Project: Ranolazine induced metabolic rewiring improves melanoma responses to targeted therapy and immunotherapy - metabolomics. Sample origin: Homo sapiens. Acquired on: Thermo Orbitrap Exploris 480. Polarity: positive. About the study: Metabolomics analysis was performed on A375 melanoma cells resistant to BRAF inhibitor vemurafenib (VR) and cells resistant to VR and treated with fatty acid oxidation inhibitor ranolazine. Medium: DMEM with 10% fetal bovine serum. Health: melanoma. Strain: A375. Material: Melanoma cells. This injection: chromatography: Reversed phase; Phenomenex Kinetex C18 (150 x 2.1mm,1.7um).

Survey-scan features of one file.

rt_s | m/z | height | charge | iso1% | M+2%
116 | 371.240 | 1.3e5 | - | - | -
116 | 239.164 | 1.2e5 | - | - | -
116 | 392.170 | 1.1e5 | - | - | -
116 | 375.144 | 1.1e5 | - | - | -
116 | 226.217 | 1.0e5 | - | - | -
116 | 331.248 | 1.0e5 | - | - | -
116 | 195.138 | 1.0e5 | - | - | -
116 | 239.089 | 9.5e4 | - | - | -
116 | 246.170 | 8.5e4 | - | - | -
116 | 325.162 | 8.3e4 | - | - | -
116 | 351.178 | 7.7e4 | - | - | -
116 | 439.230 | 5.5e4 | - | - | -
116 | 453.246 | 5.2e4 | - | - | -
116 | 619.361 | 5.0e4 | - | - | -
116 | 207.099 | 4.1e4 | - | - | -
116 | 109.101 | 9.3e5 | - | - | -
116 | 127.112 | 5.1e5 | - | - | -
116 | 167.107 | 1.8e5 | - | - | -
116 | 349.258 | 1.8e5 | - | - | -
116 | 302.269 | 1.4e5 | - | - | -
116 | 251.125 | 1.2e5 | - | - | -
116 | 177.127 | 1.2e5 | - | - | -
116 | 313.237 | 1.0e5 | - | - | -
116 | 332.171 | 9.3e4 | - | - | -
116 | 101.096 | 8.5e4 | - | - | -
116 | 155.993 | 6.9e4 | - | - | -
116 | 409.183 | 6.7e4 | - | - | -
116 | 180.159 | 6.5e4 | - | - | -
116 | 172.153 | 5.7e4 | - | - | -
116 | 212.165 | 4.6e5 | - | - | -
116 | 230.175 | 3.7e5 | - | - | -
116 | 107.070 | 3.6e5 | - | - | -
116 | 252.157 | 2.0e5 | - | - | -
116 | 89.060 | 1.8e5 | - | - | -
116 | 279.156 | 1.2e5 | - | - | -
116 | 299.179 | 9.2e4 | - | - | -
116 | 257.137 | 9.1e4 | - | - | -
116 | 111.081 | 8.6e4 | - | - | -
117 | 367.209 | 8.5e5 | 1 | 16 | -
117 | 413.266 | 1.5e5 | - | - | -
117 | 112.520 | 8.8e4 | - | - | -
117 | 257.222 | 8.5e4 | - | - | -
117 | 262.165 | 6.5e4 | - | - | -
117 | 235.154 | 6.5e4 | - | - | -
117 | 313.274 | 5.0e4 | - | - | -
117 | 480.309 | 4.2e4 | - | - | -
117 | 327.217 | 4.9e5 | - | - | -
117 | 211.169 | 4.2e5 | - | - | -
117 | 251.162 | 4.0e5 | - | - | -
117 | 99.014 | 1.9e5 | - | - | -
117 | 283.151 | 1.3e5 | - | - | -
117 | 381.188 | 1.2e5 | - | - | -
117 | 193.159 | 1.1e5 | - | - | -
117 | 179.107 | 1.1e5 | - | - | -
117 | 243.159 | 1.0e5 | - | - | -
117 | 376.233 | 9.7e4 | - | - | -
117 | 329.194 | 9.5e4 | - | - | -
117 | 242.175 | 7.9e4 | - | - | -
117 | 179.064 | 6.6e4 | - | - | -
117 | 441.210 | 5.6e4 | - | - | -
117 | 224.186 | 4.1e4 | - | - | -
117 | 171.138 | 1.6e5 | - | - | -
117 | 153.127 | 8.8e4 | - | - | -
117 | 401.217 | 7.9e4 | - | - | -
117 | 427.389 | 7.2e4 | - | - | -
117 | 183.988 | 6.9e4 | - | - | -
117 | 241.216 | 6.3e4 | - | - | -
117 | 233.078 | 2.3e5 | - | - | -
117 | 528.180 | 1.7e5 | - | - | -
117 | 116.524 | 1.4e5 | - | - | -
117 | 725.557 | 1.4e5 | - | - | -
117 | 237.149 | 1.1e5 | - | - | -
117 | 149.060 | 8.2e4 | - | - | -
117 | 383.147 | 6.9e4 | - | - | -
117 | 130.123 | 6.0e4 | - | - | -
117 | 141.995 | 5.6e4 | - | - | -
118 | 183.078 | 7.7e5 | - | - | -
118 | 167.999 | 1.3e5 | - | - | -
118 | 183.138 | 1.1e5 | - | - | -
118 | 268.063 | 9.0e4 | - | - | -
118 | 111.968 | 8.7e4 | - | - | -
118 | 205.060 | 8.6e4 | - | - | -
118 | 111.117 | 6.1e4 | - | - | -
118 | 216.196 | 4.2e5 | - | - | -
118 | 195.993 | 2.2e5 | - | - | -
118 | 129.127 | 2.1e5 | - | - | -
118 | 155.994 | 9.0e4 | - | - | -
118 | 436.355 | 8.7e4 | - | - | -
118 | 105.520 | 7.2e4 | - | - | -
118 | 433.186 | 7.3e5 | 1 | 29 | -
118 | 316.285 | 6.4e5 | 1 | 21 | -
118 | 335.106 | 4.4e5 | - | - | -
118 | 239.113 | 3.2e5 | - | - | -
118 | 301.285 | 2.8e5 | - | - | -
118 | 399.764 | 2.7e5 | 2 | 40 | -
118 | 160.043 | 2.7e5 | - | - | -
118 | 176.071 | 1.9e5 | - | - | -
118 | 415.233 | 1.8e5 | - | - | -
118 | 494.361 | 1.7e5 | - | - | -
118 | 687.216 | 1.5e5 | 1 | 37 | -
